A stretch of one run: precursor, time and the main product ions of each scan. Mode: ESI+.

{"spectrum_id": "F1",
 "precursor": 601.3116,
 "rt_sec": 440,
 "mz": [177.0293,179.0670,259.0337,315.0966,316.1012,427.1902,443.1809,445.1973,471.1759,499.2429,500.2472,501.2584,527.2391,528.2410,545.2489,546.2513,601.3114],
 "h": [0.009,0.037,0.033,0.108,0.012,0.007,0.009,0.006,0.034,0.032,0.009,0.013,0.049,0.013,0.048,0.013,1.000]}

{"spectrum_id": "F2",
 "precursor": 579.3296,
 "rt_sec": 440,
 "mz": [145.0042,152.9936,162.9782,180.9887,188.9940,207.0048,216.9887,219.0036,234.9995,244.9841,262.9947,263.9976,319.0562,375.1203,449.1935,505.2564,523.2668,579.3292],
 "h": [0.110,0.179,0.115,0.549,0.155,0.090,0.191,0.102,0.568,0.238,1.000,0.097,0.132,0.112,0.478,0.335,0.146,0.621]}

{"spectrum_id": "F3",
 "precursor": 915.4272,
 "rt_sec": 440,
 "mz": [179.0679,259.0354,315.0965,499.2431,527.2358,601.3124,602.3162,603.3165],
 "h": [0.056,0.031,0.103,0.043,0.040,1.000,0.292,0.055]}

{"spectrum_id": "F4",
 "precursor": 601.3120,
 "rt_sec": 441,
 "mz": [177.0270,179.0667,215.0431,259.0335,315.0966,316.0992,443.1780,445.1986,471.1753,472.1778,499.2444,500.2503,501.2573,527.2378,528.2369,545.2487,546.2538,601.3118],
 "h": [0.007,0.033,0.006,0.037,0.113,0.012,0.009,0.006,0.030,0.006,0.028,0.010,0.015,0.043,0.012,0.047,0.011,1.000]}

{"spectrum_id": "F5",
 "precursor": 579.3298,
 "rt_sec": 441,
 "mz": [145.0041,152.9935,162.9778,180.9893,188.9943,198.9994,216.9894,219.0044,234.9995,244.9840,262.9948,263.9995,319.0587,375.1197,449.1936,505.2566,523.2669,579.3298],
 "h": [0.117,0.134,0.131,0.542,0.161,0.106,0.234,0.102,0.530,0.224,1.000,0.107,0.146,0.107,0.440,0.357,0.181,0.563]}

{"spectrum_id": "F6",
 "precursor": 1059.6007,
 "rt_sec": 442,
 "mz": [259.0348,315.0962,499.2366,527.2390,545.2470,601.3109,602.3150,603.3174],
 "h": [0.035,0.106,0.033,0.048,0.046,1.000,0.338,0.046]}

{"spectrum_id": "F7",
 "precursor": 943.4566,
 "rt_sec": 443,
 "mz": [179.0678,259.0355,315.0971,481.2787,483.3798,485.3586,527.2356,545.2495,601.3116,602.3127,603.3142],
 "h": [0.048,0.051,0.109,0.064,0.051,0.105,0.049,0.031,1.000,0.246,0.052]}

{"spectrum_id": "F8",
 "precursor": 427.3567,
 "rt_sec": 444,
 "mz": [83.0832,123.1137,147.1153,149.0939,163.1094,165.0906,166.0940,175.1114,177.0891,192.1072,205.1239,231.1392,289.2187,371.2960,409.3428,411.3592,425.3761,427.3566],
 "h": [0.044,0.039,0.038,0.062,0.045,1.000,0.130,0.052,0.103,0.042,0.165,0.040,0.052,0.048,0.042,0.075,0.048,0.896]}

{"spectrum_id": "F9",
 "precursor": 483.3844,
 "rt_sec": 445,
 "mz": [109.1003,121.0635,133.0904,145.0988,212.1482,222.1843,275.2725,411.2465,435.4568,466.3919,480.2616,480.3910,481.2738,481.3085,481.3645,481.5591,481.8186,483.3827],
 "h": [0.035,0.035,0.040,0.036,0.039,0.042,0.037,0.036,0.036,0.043,0.048,0.048,0.148,0.053,0.352,0.034,0.035,1.000]}

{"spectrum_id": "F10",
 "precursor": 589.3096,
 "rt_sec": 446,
 "mz": [117.0899,125.0204,175.1323,233.0909,233.1751,337.1154,379.2048,397.2155,398.2145,433.2381,447.2101,461.2305,492.2567,533.2537,586.3594,587.3958,587.4435,589.3107],
 "h": [0.331,0.097,0.198,0.119,0.130,0.051,0.176,0.099,0.061,0.051,0.051,0.063,0.051,0.064,0.075,0.149,0.058,1.000]}

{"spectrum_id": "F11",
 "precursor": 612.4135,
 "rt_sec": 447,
 "mz": [117.0897,173.0794,175.1378,186.1243,215.1481,269.1354,273.1863,315.0974,332.2312,360.2505,465.2025,561.2409,595.3236,609.3737,609.4291,609.9454,610.4728,612.4133],
 "h": [0.042,0.033,0.049,0.032,0.032,0.105,0.038,0.052,0.036,0.042,0.035,0.042,0.053,0.038,0.042,0.035,0.042,1.000]}

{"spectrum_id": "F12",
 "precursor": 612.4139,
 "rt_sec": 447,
 "mz": [99.0058,99.0795,117.0884,125.0017,175.1336,215.1431,233.1745,315.0957,331.0845,331.2224,389.2565,595.3185,609.3260,609.3622,609.4161,610.3272,610.4191,612.4155],
 "h": [0.050,0.048,0.075,0.045,0.079,0.084,0.066,0.070,0.047,0.048,0.057,0.050,0.114,0.084,0.066,0.098,0.081,1.000]}

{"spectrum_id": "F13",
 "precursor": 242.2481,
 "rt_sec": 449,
 "mz": [85.1004,124.1120,142.9397,183.1001,197.8374,205.1584,242.2479],
 "h": [0.037,0.023,0.023,0.020,0.032,0.017,1.000]}

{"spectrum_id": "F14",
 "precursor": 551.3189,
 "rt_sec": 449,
 "mz": [131.0477,137.0939,173.1175,213.0745,224.0680,393.1994,433.3477,437.1782,449.2534,450.2604,451.2644,477.2411,493.2463,495.2538,518.3400,549.3028,549.4128,551.3187],
 "h": [0.023,0.015,0.019,0.020,0.015,0.018,0.014,0.017,0.049,0.016,0.054,0.067,0.028,0.026,0.015,0.251,0.028,1.000]}

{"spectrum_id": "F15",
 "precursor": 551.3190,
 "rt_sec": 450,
 "mz": [287.1554,327.1289,421.1844,449.2489,450.2536,451.2622,477.2469,493.2427,495.2554,548.3675,549.3011,549.3754,549.4701,551.3193],
 "h": [0.007,0.006,0.008,0.020,0.012,0.014,0.018,0.009,0.018,0.006,0.110,0.006,0.008,1.000]}

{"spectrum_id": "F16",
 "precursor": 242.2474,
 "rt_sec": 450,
 "mz": [85.1010,97.1022,99.1187,135.1111,144.0875,224.2171,242.2482],
 "h": [0.036,0.033,0.042,0.033,0.034,0.030,1.000]}

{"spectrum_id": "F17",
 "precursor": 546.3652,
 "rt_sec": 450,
 "mz": [177.0546,179.0696,205.0414,207.0640,223.0592,224.0634,241.0695,251.0570,252.0573,269.0674,325.1274,326.1341,337.1014,381.1902,382.1960,399.2002,455.2654,456.2641],
 "h": [0.371,0.175,0.122,0.201,0.833,0.147,0.406,0.821,0.099,0.384,0.278,0.108,0.109,1.000,0.201,0.095,0.312,0.309]}

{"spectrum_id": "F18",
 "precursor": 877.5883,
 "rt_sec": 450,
 "mz": [201.1189,217.1779,221.2341,283.0663,309.2835,310.2850,311.1871,339.2662,365.1523,551.3199,863.5920,873.5626,873.6207,874.6249,874.6876,875.5738,875.6273,877.5848],
 "h": [0.046,0.034,0.036,0.032,0.035,0.046,0.032,0.037,0.036,0.087,0.053,0.078,0.096,0.039,0.049,0.052,0.038,1.000]}

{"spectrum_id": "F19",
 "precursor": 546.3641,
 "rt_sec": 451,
 "mz": [169.0477,177.0540,179.0704,195.0637,207.0638,223.0586,241.0671,251.0548,269.0642,279.1193,307.1194,325.1264,381.1917,382.1877,383.2035,455.2627,456.2766,543.3713],
 "h": [0.090,0.692,0.293,0.092,0.201,0.518,0.149,0.941,0.221,0.178,0.076,0.456,1.000,0.145,0.080,0.506,0.133,0.101]}

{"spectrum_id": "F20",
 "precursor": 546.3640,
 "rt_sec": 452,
 "mz": [169.0478,177.0546,179.0683,223.0599,224.0598,251.0558,269.0665,307.1186,325.1276,326.1309,381.1913,382.1936,449.2481,455.2589,456.2661,477.2472,543.3900,544.3911],
 "h": [0.133,0.552,0.285,0.572,0.127,0.825,0.505,0.166,0.564,0.115,1.000,0.273,0.168,0.554,0.121,0.119,0.391,0.227]}

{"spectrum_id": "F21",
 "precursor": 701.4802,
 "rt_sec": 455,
 "mz": [121.1010,309.2830,310.2850,311.2905,337.1013,357.2769,365.1361,401.7152,419.2247,687.4812,688.5086,697.5523,698.5295,699.4467,699.5242,701.4805],
 "h": [0.007,0.009,0.010,0.014,0.006,0.008,0.007,0.006,0.012,0.009,0.006,0.016,0.015,0.015,0.011,1.000]}

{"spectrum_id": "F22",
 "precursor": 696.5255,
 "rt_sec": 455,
 "mz": [133.0838,177.1115,309.2289,309.2779,310.2808,441.3582,515.3504,619.9257,679.4956,680.5037,685.4330,685.9364,693.3823,694.4366,696.5287],
 "h": [0.055,0.084,0.045,1.000,0.118,0.035,0.031,0.031,0.103,0.092,0.094,0.064,0.055,0.044,0.622]}

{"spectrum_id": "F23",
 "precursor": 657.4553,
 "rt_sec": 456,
 "mz": [87.0386,89.0575,133.0849,161.1325,309.2782,310.2793,311.2873,375.1952,467.3351,623.4293,654.3875,654.4728,654.5159,655.3615,655.4081,655.4536,655.5225,657.4552],
 "h": [0.006,0.006,0.007,0.007,0.009,0.008,0.010,0.011,0.008,0.006,0.006,0.009,0.008,0.007,0.010,0.014,0.010,1.000]}

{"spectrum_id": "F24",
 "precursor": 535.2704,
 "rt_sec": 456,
 "mz": [404.1951,405.2044,419.1853,419.2178,420.2322,421.2395,433.2051,435.2586,436.2524,437.2662,447.2207,449.2267,493.3303,507.2501,507.2881,533.3108,533.3602,535.2690],
 "h": [0.029,0.031,0.033,0.055,0.029,0.037,0.043,0.051,0.039,0.045,0.061,0.042,0.038,0.029,0.039,0.032,0.089,1.000]}

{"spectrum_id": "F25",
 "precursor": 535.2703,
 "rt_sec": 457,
 "mz": [282.2780,371.0964,393.2055,404.2029,406.2122,416.3130,417.3195,435.2104,435.2533,436.2590,447.2272,461.2352,507.2741,508.2449,531.3372,532.3378,533.3646,535.2712],
 "h": [0.083,0.047,0.074,0.048,0.057,0.070,0.063,0.084,0.081,0.084,0.074,0.049,0.095,0.076,0.051,0.119,0.243,1.000]}

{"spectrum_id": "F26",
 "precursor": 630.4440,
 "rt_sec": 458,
 "mz": [81.0280,87.0421,99.0782,117.0898,175.1320,186.1228,215.1443,233.1761,244.1655,325.1987,416.3232,445.3103,447.2885,549.3093,619.3912,619.8990,620.3978,627.4226],
 "h": [0.230,0.326,0.234,1.000,0.589,0.589,0.523,0.388,0.477,0.533,0.250,0.243,0.352,0.240,0.431,0.378,0.424,0.316]}

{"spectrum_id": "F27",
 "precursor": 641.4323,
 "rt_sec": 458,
 "mz": [99.0778,117.0897,135.8221,215.1476,244.1656,302.2143,325.1967,337.1021,338.1118,630.9449,638.3839,638.4488,638.5106,638.9520,639.4085,639.4694,639.8950,641.4355],
 "h": [0.037,0.086,0.032,0.132,0.038,0.047,0.120,0.141,0.064,0.059,0.055,0.043,0.039,0.105,0.043,0.091,0.046,1.000]}

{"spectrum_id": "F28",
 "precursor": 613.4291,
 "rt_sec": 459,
 "mz": [85.0982,135.1010,171.1051,201.1102,255.1235,279.2311,298.9713,311.2873,331.1746,425.2070,526.6339,599.4170,609.8698,610.3187,610.4730,611.4215,611.9026,613.4269],
 "h": [0.045,0.015,0.017,0.017,0.020,0.020,0.016,0.033,0.024,0.017,0.016,0.016,0.027,0.040,0.039,0.034,0.024,1.000]}

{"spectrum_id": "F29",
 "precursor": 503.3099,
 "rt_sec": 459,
 "mz": [95.0838,115.0747,159.0154,227.1279,243.0378,271.1151,289.1164,309.2797,313.2749,373.1775,374.1742,429.2379,430.2445,500.3752,501.3003,501.3583,501.4039,503.3093],
 "h": [0.044,0.030,0.030,0.034,0.104,0.052,0.031,0.072,0.052,0.189,0.058,0.196,0.044,0.031,0.119,0.049,0.035,1.000]}

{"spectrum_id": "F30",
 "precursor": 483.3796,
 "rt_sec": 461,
 "mz": [480.5551,481.3521,483.3804],
 "h": [0.018,0.574,1.000]}

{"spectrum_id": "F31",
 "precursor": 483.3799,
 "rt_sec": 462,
 "mz": [85.1003,97.0974,101.0704,167.0089,175.9869,200.1300,223.0629,304.3140,388.3495,401.9214,431.1712,465.3802,480.3522,480.5019,480.5507,481.3611,481.5476,483.3810],
 "h": [0.009,0.010,0.008,0.008,0.010,0.008,0.008,0.008,0.008,0.008,0.008,0.010,0.009,0.010,0.029,0.217,0.026,1.000]}

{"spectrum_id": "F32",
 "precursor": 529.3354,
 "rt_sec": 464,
 "mz": [151.0738,153.0183,195.0645,199.0207,223.0638,227.0876,251.0544,251.1276,252.0544,269.0639,325.1255,326.1332,339.2915,381.1857,461.2617,526.3784,527.3182,527.3818],
 "h": [0.278,0.139,0.254,0.084,0.200,0.113,1.000,0.167,0.223,0.404,0.328,0.097,0.088,0.335,0.084,0.121,0.093,0.127]}

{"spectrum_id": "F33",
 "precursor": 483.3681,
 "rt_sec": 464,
 "mz": [93.0683,109.1080,125.0924,135.1119,165.1648,176.1389,189.1211,191.1057,210.1497,217.1933,233.1691,293.2149,348.6647,480.5508,481.1953,481.2691,481.3635,481.5586],
 "h": [0.047,0.058,0.075,0.042,0.051,0.047,0.050,0.047,0.072,0.051,0.053,0.050,0.048,0.240,0.081,0.095,1.000,0.178]}

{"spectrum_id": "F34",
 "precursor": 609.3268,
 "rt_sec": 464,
 "mz": [97.0966,127.1427,189.1094,249.1504,327.2251,423.1928,479.2597,489.3377,497.1988,499.1973,500.1877,507.2568,553.2360,559.3754,597.3766,597.8820,607.4509,609.3291],
 "h": [0.080,0.069,0.071,0.071,0.106,0.076,0.115,0.106,0.092,0.075,0.089,0.073,0.108,0.087,0.200,0.165,0.083,1.000]}

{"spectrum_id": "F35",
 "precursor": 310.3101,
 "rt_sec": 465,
 "mz": [83.0856,97.0657,100.0771,109.1052,111.0821,121.0985,124.0818,139.1096,143.0755,147.0801,153.1235,185.1734,195.1744,212.1942,235.2422,276.2552,293.2835,310.3108],
 "h": [0.139,0.084,0.128,0.077,0.065,0.109,0.072,0.093,0.060,0.065,0.060,0.067,0.070,0.088,0.074,0.079,0.141,1.000]}

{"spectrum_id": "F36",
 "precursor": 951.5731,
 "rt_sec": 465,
 "mz": [131.0883,133.0790,401.2881,414.2712,415.1886,415.2563,445.2985,495.3514,500.5763,527.2532,533.3787,591.3196,704.3444,819.3683,845.9570,948.5485,949.5822,951.5739],
 "h": [0.026,0.038,0.051,0.036,0.036,0.044,0.034,0.028,0.026,0.029,0.036,0.029,0.029,0.031,0.029,0.032,0.028,1.000]}

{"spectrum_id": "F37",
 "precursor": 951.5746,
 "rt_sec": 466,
 "mz": [133.0918,151.0215,204.9921,221.1316,259.0717,357.2600,407.1033,427.3592,445.3200,450.0922,483.3904,533.3616,739.5540,947.6847,948.5776,949.6279,949.9127,951.5778],
 "h": [0.023,0.024,0.026,0.029,0.024,0.040,0.031,0.034,0.029,0.027,0.029,0.026,0.046,0.026,0.026,0.029,0.026,1.000]}

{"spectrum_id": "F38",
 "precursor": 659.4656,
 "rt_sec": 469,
 "mz": [81.0292,99.0796,117.0912,175.1322,178.8808,186.1259,215.1431,233.1763,309.0070,333.3053,349.2634,389.2401,407.2894,447.2997,563.3803,643.4615,644.4651,657.4591],
 "h": [0.262,0.159,1.000,0.306,0.138,0.612,0.612,0.359,0.129,0.135,0.194,0.141,0.124,0.194,0.153,0.194,0.153,0.285]}

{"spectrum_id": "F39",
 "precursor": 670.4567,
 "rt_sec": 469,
 "mz": [117.0900,165.1245,186.1244,214.9873,233.1731,273.1850,325.1953,365.1418,621.4158,659.4642,659.9660,666.6245,667.4437,667.5143,667.9874,668.5023,668.8935,670.4550],
 "h": [0.056,0.042,0.056,0.032,0.068,0.043,0.062,0.060,0.032,0.038,0.039,0.036,0.071,0.246,0.130,0.091,0.037,1.000]}

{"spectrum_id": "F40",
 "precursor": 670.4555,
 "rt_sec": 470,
 "mz": [81.0313,117.0889,157.0997,186.1214,233.1731,244.1664,357.2784,365.1358,447.2475,448.2962,659.4693,663.9210,667.4435,667.4966,667.9829,668.4694,668.5076,670.4561],
 "h": [0.029,0.070,0.024,0.074,0.024,0.041,0.025,0.046,0.023,0.028,0.041,0.043,0.079,0.079,0.089,0.074,0.096,1.000]}

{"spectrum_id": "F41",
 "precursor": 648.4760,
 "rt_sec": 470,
 "mz": [87.0399,101.0947,108.0856,115.0728,117.0899,118.0929,137.1052,146.1102,157.1224,175.1308,204.1563,233.1743,262.1909,320.2355,337.1032,338.1039,645.4041,645.4835],
 "h": [0.075,0.075,0.208,0.111,0.668,0.124,0.249,0.085,0.156,0.401,0.199,0.337,0.164,0.096,1.000,0.075,0.067,0.190]}

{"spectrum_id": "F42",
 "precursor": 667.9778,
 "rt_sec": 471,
 "mz": [81.0297,101.0967,117.0887,175.1335,186.1248,233.1716,244.1664,273.1859,302.2050,325.1964,331.2160,357.2583,365.1327,389.2631,563.3813,665.4377,666.4440,667.9749],
 "h": [0.382,0.194,0.312,0.227,0.224,0.215,0.194,0.312,0.179,0.270,0.233,0.412,0.358,0.170,0.233,1.000,0.336,0.724]}

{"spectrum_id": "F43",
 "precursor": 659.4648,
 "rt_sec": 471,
 "mz": [81.0296,99.0783,115.0718,117.0895,137.1051,157.0996,175.1321,186.1230,215.1444,233.1744,244.1680,273.1853,291.2168,313.1970,389.2508,563.3846,621.4157,643.4683],
 "h": [0.253,0.328,0.278,1.000,0.266,0.303,0.980,0.911,0.985,0.318,0.920,0.271,0.343,0.285,0.484,0.253,0.246,0.271]}

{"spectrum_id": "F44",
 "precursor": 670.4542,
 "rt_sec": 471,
 "mz": [117.0910,157.1000,175.1079,175.1342,186.1216,215.1421,244.1680,302.2105,331.2254,357.2755,447.2891,505.3376,659.4734,667.5144,667.9774,668.4798,668.6619,670.4584],
 "h": [0.042,0.031,0.028,0.030,0.025,0.074,0.046,0.023,0.049,0.025,0.033,0.056,0.029,0.038,0.071,0.098,0.024,1.000]}

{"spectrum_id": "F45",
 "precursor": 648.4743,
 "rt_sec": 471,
 "mz": [87.0413,99.0778,108.0872,115.0732,117.0888,137.0972,160.8527,166.1288,173.1238,175.1320,204.1547,233.1773,262.1970,291.2120,337.1064,338.1114,603.3953,645.4858],
 "h": [0.196,0.144,0.301,0.282,0.809,0.142,0.116,0.226,0.172,0.875,0.267,0.365,0.178,0.140,1.000,0.243,0.097,0.157]}

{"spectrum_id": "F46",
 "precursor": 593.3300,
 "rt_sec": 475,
 "mz": [133.0909,204.0509,206.0715,239.1567,257.0217,279.2371,310.3106,319.0801,386.2181,411.1440,481.1962,497.2659,517.8860,537.2658,538.2531,590.9209,591.3779,593.3314],
 "h": [0.040,0.069,0.053,0.063,0.045,0.053,0.118,0.040,0.040,0.044,0.055,0.046,0.044,0.110,0.048,0.046,0.161,1.000]}

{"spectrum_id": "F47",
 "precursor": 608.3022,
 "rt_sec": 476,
 "mz": [127.1096,192.0735,299.3000,306.1031,442.2376,457.2586,473.2104,475.2639,477.2626,491.2235,493.2419,551.2903,551.3044,597.8905,605.3387,605.4089,606.3361,608.2981],
 "h": [0.121,0.106,0.098,0.121,0.101,0.113,0.186,0.136,0.111,0.224,0.101,0.139,0.149,0.096,0.136,0.234,0.106,1.000]}

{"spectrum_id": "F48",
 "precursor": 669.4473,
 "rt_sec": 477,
 "mz": [101.0978,115.0753,157.1268,215.1418,233.1754,283.2629,301.2025,325.2007,345.1482,365.1299,383.2045,407.2058,457.2796,577.3274,666.4474,667.4568,667.5144,669.4469],
 "h": [0.067,0.135,0.071,0.065,0.070,0.061,0.106,0.093,0.104,0.080,0.061,0.105,0.087,0.082,0.144,0.113,0.131,1.000]}

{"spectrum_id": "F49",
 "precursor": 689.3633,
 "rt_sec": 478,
 "mz": [117.0913,186.1259,215.1473,233.0295,233.1733,299.2509,357.2792,409.2628,480.2633,497.2661,532.3875,685.9609,686.3763,686.5002,687.3654,687.4185,687.4999,689.3661],
 "h": [0.332,0.325,0.336,0.201,0.197,0.228,0.166,0.197,0.166,0.332,0.163,0.228,0.156,0.322,0.232,1.000,0.958,0.896]}

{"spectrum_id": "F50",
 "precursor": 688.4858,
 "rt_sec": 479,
 "mz": [117.0902,151.0019,169.0113,186.0090,197.0055,215.1276,233.1716,357.2776,423.1967,447.2913,479.2563,497.2685,531.3900,679.4636,685.4742,685.5286,686.4825,688.4757],
 "h": [1.000,0.365,0.206,0.258,0.515,0.408,0.223,0.627,0.348,0.232,0.463,0.193,0.258,0.215,0.378,0.197,0.322,0.403]}

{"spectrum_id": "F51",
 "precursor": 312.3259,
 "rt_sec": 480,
 "mz": [86.0584,88.0808,95.0837,105.0338,130.1250,136.0829,146.0213,149.0594,173.1338,222.0890,225.1175,235.1374,270.2753,271.2047,293.2781,309.7682,310.3085,312.3265],
 "h": [0.014,0.018,0.011,0.009,0.020,0.010,0.012,0.158,0.013,0.016,0.010,0.011,0.022,0.011,0.013,0.018,0.058,1.000]}

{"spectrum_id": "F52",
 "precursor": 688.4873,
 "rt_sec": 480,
 "mz": [81.0286,99.0774,115.0730,117.0897,175.1323,186.1245,197.0034,204.1546,215.1464,216.1448,233.1740,244.1643,273.1845,291.2146,355.2628,389.2483,497.2762,685.4727],
 "h": [0.117,0.222,0.130,1.000,0.356,0.181,0.137,0.094,0.245,0.100,0.285,0.269,0.110,0.163,0.091,0.140,0.152,0.125]}

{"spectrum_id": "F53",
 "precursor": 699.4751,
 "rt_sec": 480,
 "mz": [117.0897,175.1315,176.1356,215.1442,233.1714,242.2813,291.2086,311.2897,337.1059,371.2355,389.2413,447.2916,619.4009,688.9786,696.5294,697.0062,697.5020,699.4791],
 "h": [0.079,0.048,0.026,0.030,0.067,0.022,0.022,0.019,0.025,0.019,0.027,0.024,0.023,0.022,0.023,0.104,0.074,1.000]}

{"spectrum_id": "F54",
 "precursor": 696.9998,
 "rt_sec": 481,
 "mz": [117.0872,175.1304,186.1224,215.1422,244.1445,244.1655,273.1843,291.2127,302.2243,331.2359,447.2945,505.3350,563.3807,621.4119,680.4577,688.4819,689.0038,696.9984],
 "h": [0.587,0.300,0.502,0.263,0.186,0.287,0.595,0.219,0.186,0.211,0.235,0.271,0.279,0.263,0.251,0.287,0.223,1.000]}

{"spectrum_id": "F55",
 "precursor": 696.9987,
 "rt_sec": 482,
 "mz": [81.0297,117.0913,157.1219,175.1339,186.1263,215.1481,244.1644,329.2527,331.2345,389.2578,447.2949,505.3384,563.3800,688.9870,693.3938,694.5159,695.4934,697.0031],
 "h": [0.163,0.393,0.173,0.460,0.273,0.266,0.439,0.141,0.139,0.242,0.206,0.278,0.281,0.213,0.175,0.144,0.151,1.000]}

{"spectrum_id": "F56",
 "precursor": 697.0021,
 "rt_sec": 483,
 "mz": [81.0327,99.0818,117.0887,186.1269,215.1463,233.1748,244.1643,273.1829,291.2136,302.2053,311.2961,331.2253,360.2510,621.4219,679.4576,688.4828,688.9808,696.9982],
 "h": [0.189,0.189,0.414,0.428,0.203,0.317,0.277,0.283,0.229,0.537,0.360,0.283,0.197,0.286,0.277,0.414,0.280,1.000]}

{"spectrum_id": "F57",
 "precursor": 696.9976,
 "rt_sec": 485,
 "mz": [87.0444,117.0890,133.0851,175.1299,215.1470,233.1747,273.1872,291.2209,302.2063,331.2092,360.7530,447.2921,505.3399,677.4581,688.4987,688.9857,695.4432,697.0037],
 "h": [0.392,0.778,0.510,0.608,0.994,0.405,0.909,0.516,0.536,0.458,0.523,0.477,0.444,0.425,0.516,0.484,0.582,1.000]}

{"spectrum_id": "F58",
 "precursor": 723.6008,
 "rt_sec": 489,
 "mz": [81.0331,99.0790,117.0893,200.1524,233.1735,257.0464,273.1860,389.1116,505.3326,538.2896,621.3110,719.5135,720.4772,720.9580,721.4312,721.5082,722.0009,723.6014],
 "h": [0.056,0.107,0.144,0.056,0.070,0.057,0.056,0.080,0.115,0.075,0.100,0.059,0.126,0.080,0.059,0.129,0.057,1.000]}

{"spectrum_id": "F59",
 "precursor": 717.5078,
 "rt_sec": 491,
 "mz": [99.0788,115.0742,117.0892,175.1322,186.1239,215.1449,233.1721,239.0184,244.1640,262.1922,331.2075,390.2507,414.2998,415.3079,429.2900,447.2960,677.4438,715.5212],
 "h": [0.363,0.232,0.934,0.945,0.892,0.516,0.255,0.163,0.837,0.182,0.200,0.226,1.000,0.395,0.163,0.292,0.197,0.166]}

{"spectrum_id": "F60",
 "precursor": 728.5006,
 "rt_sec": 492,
 "mz": [117.0895,118.0938,175.1329,186.1242,244.1653,360.2720,389.2505,414.3010,447.2965,623.3215,717.5148,724.9736,725.4650,725.9658,726.0198,726.5204,726.9592,728.5007],
 "h": [0.057,0.023,0.061,0.038,0.057,0.021,0.038,0.022,0.042,0.028,0.033,0.053,0.022,0.033,0.162,0.167,0.023,1.000]}

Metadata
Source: Homo sapiens
Instrument: maXis
Material: feces
Data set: Danone fermentation study
